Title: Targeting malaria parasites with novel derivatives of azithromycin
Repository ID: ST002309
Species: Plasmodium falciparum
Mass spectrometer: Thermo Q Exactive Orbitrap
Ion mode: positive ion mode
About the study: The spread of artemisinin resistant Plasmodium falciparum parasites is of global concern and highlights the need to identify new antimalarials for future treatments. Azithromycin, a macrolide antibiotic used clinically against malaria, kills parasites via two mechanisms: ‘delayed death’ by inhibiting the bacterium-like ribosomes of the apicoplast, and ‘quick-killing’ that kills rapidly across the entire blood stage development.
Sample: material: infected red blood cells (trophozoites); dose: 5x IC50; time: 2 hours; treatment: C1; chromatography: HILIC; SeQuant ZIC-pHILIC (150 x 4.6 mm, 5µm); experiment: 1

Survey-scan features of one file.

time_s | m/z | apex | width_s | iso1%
290 | 697.522 | 8.4e4 | 18 | -
290 | 423.091 | 6.6e4 | 6 | -
290 | 85.101 | 6.0e4 | 14 | -
291 | 282.279 | 1.7e5 | 18 | -
291 | 114.091 | 1.4e5 | 13 | -
291 | 321.283 | 1.4e5 | 7 | -
291 | 313.259 | 5.3e4 | 20 | -
293 | 93.958 | 1.2e5 | 12 | -
293 | 660.557 | 1.1e5 | 17 | -
294 | 375.247 | 2.0e5 | 34 | -
295 | 350.267 | 1.6e5 | 8 | -
295 | 429.373 | 1.0e5 | 9 | -
295 | 764.520 | 4.6e4 | 8 | -
296 | 383.303 | 1.4e5 | 39 | -
296 | 423.206 | 1.0e5 | 8 | 53
297 | 804.550 | 9.5e4 | 9 | -
297 | 791.624 | 7.6e4 | 18 | -
297 | 316.177 | 4.9e4 | 13 | -
297 | 704.520 | 4.0e4 | 11 | -
298 | 719.540 | 1.5e5 | 11 | -
298 | 432.314 | 1.4e5 | 11 | -
298 | 87.624 | 1.3e5 | 17 | -
298 | 736.575 | 8.4e4 | 15 | -
298 | 85.101 | 7.2e4 | 9 | -
298 | 867.602 | 6.5e4 | 12 | -
298 | 128.949 | 4.4e4 | 8 | -
298 | 209.165 | 4.3e4 | 4 | -
299 | 168.123 | 1.2e5 | 5 | -
299 | 186.124 | 1.0e5 | 9 | -
299 | 641.511 | 6.4e4 | 27 | -
299 | 173.136 | 4.2e4 | 6 | -
299 | 128.070 | 3.0e4 | 7 | -
300 | 369.240 | 1.6e5 | 13 | -
300 | 268.190 | 1.0e5 | 8 | -
301 | 341.262 | 9.3e4 | 6 | -
301 | 86.951 | 7.0e4 | 7 | -
301 | 348.772 | 3.6e4 | 9 | -
302 | 400.244 | 1.0e5 | 8 | -
302 | 190.107 | 3.9e4 | 20 | -
303 | 285.278 | 2.9e4 | 8 | -
